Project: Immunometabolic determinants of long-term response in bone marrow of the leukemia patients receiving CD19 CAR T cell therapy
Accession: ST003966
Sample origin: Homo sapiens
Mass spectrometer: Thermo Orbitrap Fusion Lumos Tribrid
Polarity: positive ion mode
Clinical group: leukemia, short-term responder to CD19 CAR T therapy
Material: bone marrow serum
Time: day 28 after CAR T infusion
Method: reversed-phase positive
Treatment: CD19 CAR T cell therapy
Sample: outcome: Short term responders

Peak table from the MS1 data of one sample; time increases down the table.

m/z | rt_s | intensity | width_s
800.4243 | 792 | 1.0e6 | 5
621.2454 | 792 | 8.6e5 | 6
757.5577 | 792 | 8.2e5 | 2
701.5591 | 792 | 2.2e6 | 11
459.2489 | 792 | 1.4e6 | 9
507.3239 | 792 | 1.0e6 | 6
675.5429 | 792 | 8.6e5 | 7
108.0228 | 793 | 8.5e5 | 3
499.3482 | 793 | 3.6e6 | 9
165.9829 | 794 | 6.0e6 | 28
119.0136 | 794 | 3.9e6 | 7
195.9935 | 794 | 3.6e6 | 16
534.2953 | 794 | 1.3e6 | 6
130.5216 | 794 | 1.1e6 | 6
522.8004 | 794 | 1.0e6 | 7
154.9669 | 795 | 1.9e6 | 23
110.0084 | 795 | 1.1e6 | 8
125.9641 | 796 | 9.6e5 | 25
149.9880 | 796 | 1.4e6 | 25
178.2889 | 797 | 2.4e6 | 3
540.3042 | 798 | 1.7e6 | 9
167.9985 | 798 | 1.6e6 | 25
173.0302 | 798 | 1.1e6 | 19
126.9719 | 799 | 4.1e6 | 23
147.0309 | 799 | 2.8e6 | 17
290.1410 | 799 | 1.5e6 | 10
544.3376 | 799 | 1.1e6 | 8
100.0139 | 800 | 2.0e6 | 4
145.0352 | 800 | 3.3e6 | 47
132.0036 | 801 | 2.1e6 | 23
150.0142 | 801 | 1.1e6 | 14
289.6417 | 801 | 1.6e6 | 10
178.2875 | 801 | 1.2e6 | 4
280.6548 | 802 | 1.6e6 | 12
275.6331 | 802 | 9.3e5 | 13
296.1466 | 803 | 4.2e6 | 14
596.2632 | 803 | 9.5e5 | 12
595.2571 | 804 | 1.2e6 | 12
295.6428 | 804 | 9.7e5 | 13
288.6412 | 805 | 4.2e6 | 11
288.1373 | 805 | 1.2e6 | 11
100.5100 | 808 | 4.8e6 | 6
111.9683 | 808 | 1.9e6 | 7
115.9640 | 810 | 2.6e6 | 5
130.9664 | 810 | 2.5e6 | 7
138.9953 | 810 | 1.6e6 | 19
172.9771 | 810 | 4.3e6 | 46
111.9683 | 810 | 2.2e6 | 3
131.9742 | 811 | 1.3e6 | 27
304.8917 | 811 | 1.0e6 | 17
139.9633 | 811 | 9.4e5 | 19
100.5100 | 811 | 3.7e6 | 14
111.9844 | 811 | 2.7e6 | 10
159.9691 | 811 | 1.5e6 | 19
147.9705 | 811 | 1.5e6 | 16
287.8891 | 811 | 1.3e6 | 13
114.9641 | 811 | 9.3e5 | 24
137.9874 | 812 | 6.3e6 | 91
152.9949 | 812 | 9.5e5 | 24
299.9129 | 813 | 1.3e6 | 15
178.2885 | 813 | 8.4e5 | 3
111.5194 | 814 | 1.7e6 | 7
115.9640 | 814 | 2.3e6 | 8
303.8840 | 814 | 1.8e6 | 25
276.8967 | 814 | 1.1e6 | 19
184.9610 | 814 | 8.2e5 | 54
139.9822 | 815 | 1.1e6 | 3
114.9715 | 815 | 1.1e6 | 13
149.9561 | 815 | 1.0e6 | 24
111.9844 | 817 | 2.9e6 | 13
126.9719 | 819 | 2.5e6 | 17
130.0079 | 820 | 1.1e6 | 33
282.9105 | 820 | 6.5e6 | 21
241.8840 | 821 | 4.7e6 | 21
143.0396 | 822 | 1.4e6 | 35
115.9640 | 823 | 1.8e6 | 5
114.9715 | 823 | 1.2e6 | 6
111.9844 | 827 | 2.5e6 | 2
111.9683 | 827 | 1.1e6 | 7
148.9770 | 827 | 8.5e5 | 18
172.9564 | 827 | 1.8e6 | 4
284.9108 | 828 | 9.7e5 | 22
353.8330 | 830 | 2.4e6 | 7
286.8817 | 830 | 1.4e6 | 15
253.9078 | 830 | 1.1e6 | 15
256.8917 | 830 | 9.1e5 | 13
266.9381 | 831 | 9.2e5 | 16
354.8406 | 831 | 8.7e5 | 14
148.9770 | 832 | 9.2e5 | 3
111.9844 | 833 | 2.5e6 | 6
111.9683 | 834 | 1.0e6 | 11
156.9661 | 835 | 2.6e6 | 69
159.9647 | 835 | 1.2e6 | 64
143.0396 | 835 | 1.4e6 | 4
111.9844 | 836 | 2.7e6 | 10
126.9719 | 836 | 1.8e6 | 3
130.0079 | 836 | 1.1e6 | 2
112.0179 | 836 | 9.8e5 | 8
199.9879 | 837 | 2.9e6 | 55
159.9617 | 837 | 8.3e5 | 65
171.9930 | 838 | 3.3e6 | 57
176.9720 | 838 | 2.0e6 | 66
148.9770 | 838 | 1.0e6 | 33
130.9664 | 839 | 4.9e6 | 68
236.9388 | 839 | 1.9e6 | 90
114.9714 | 840 | 1.5e6 | 27
110.0200 | 840 | 1.1e6 | 5
200.9721 | 841 | 1.5e6 | 92
138.9860 | 841 | 9.8e5 | 11
125.9862 | 842 | 1.7e6 | 20
112.0179 | 842 | 8.1e5 | 15
130.0079 | 843 | 1.3e6 | 3
158.0029 | 844 | 2.9e6 | 58
111.9844 | 845 | 2.0e6 | 12
115.9640 | 845 | 1.1e6 | 50
130.0079 | 845 | 1.2e6 | 5
162.9981 | 849 | 6.4e6 | 49
125.9862 | 849 | 1.7e6 | 6
164.9940 | 849 | 1.6e6 | 68
140.9821 | 850 | 1.1e6 | 15
130.0079 | 852 | 1.2e6 | 6
139.9875 | 853 | 1.3e6 | 11
125.9862 | 853 | 1.5e6 | 5
114.9714 | 854 | 1.3e6 | 5
140.9820 | 854 | 1.2e6 | 2
153.9979 | 856 | 1.5e6 | 66
125.9862 | 856 | 1.6e6 | 6
114.9714 | 856 | 1.3e6 | 6
140.9820 | 857 | 1.3e6 | 4
126.9719 | 857 | 1.2e6 | 31
140.9820 | 862 | 1.3e6 | 3
130.0079 | 864 | 1.3e6 | 8
114.9714 | 864 | 1.3e6 | 13
140.9820 | 865 | 1.5e6 | 6
158.0029 | 868 | 2.8e6 | 30
125.9862 | 870 | 1.7e6 | 11
139.9874 | 870 | 1.2e6 | 8
140.9820 | 871 | 1.7e6 | 4
111.9844 | 872 | 9.1e5 | 19
130.0079 | 875 | 1.3e6 | 27
125.9862 | 877 | 1.5e6 | 5
130.9664 | 881 | 2.7e6 | 15
125.9862 | 883 | 1.5e6 | 5
139.9873 | 883 | 9.6e5 | 5
149.9665 | 883 | 1.2e6 | 63
114.9714 | 883 | 1.1e6 | 14
140.9820 | 884 | 1.8e6 | 6
125.9862 | 886 | 1.6e6 | 6
195.1227 | 886 | 1.5e6 | 67
140.9820 | 887 | 1.8e6 | 4
114.9714 | 889 | 9.5e5 | 3
158.0029 | 891 | 2.8e6 | 9
125.9862 | 891 | 1.5e6 | 2
167.9771 | 892 | 4.1e6 | 61
235.1807 | 892 | 1.8e6 | 70
138.9860 | 892 | 2.3e6 | 43
140.9820 | 892 | 2.0e6 | 5
114.9714 | 892 | 9.8e5 | 3
217.9596 | 892 | 9.7e5 | 34
141.9783 | 893 | 2.8e6 | 41
125.9862 | 893 | 1.6e6 | 2
116.9661 | 894 | 1.1e6 | 20
126.1365 | 895 | 8.5e5 | 10
124.0869 | 899 | 1.2e6 | 4
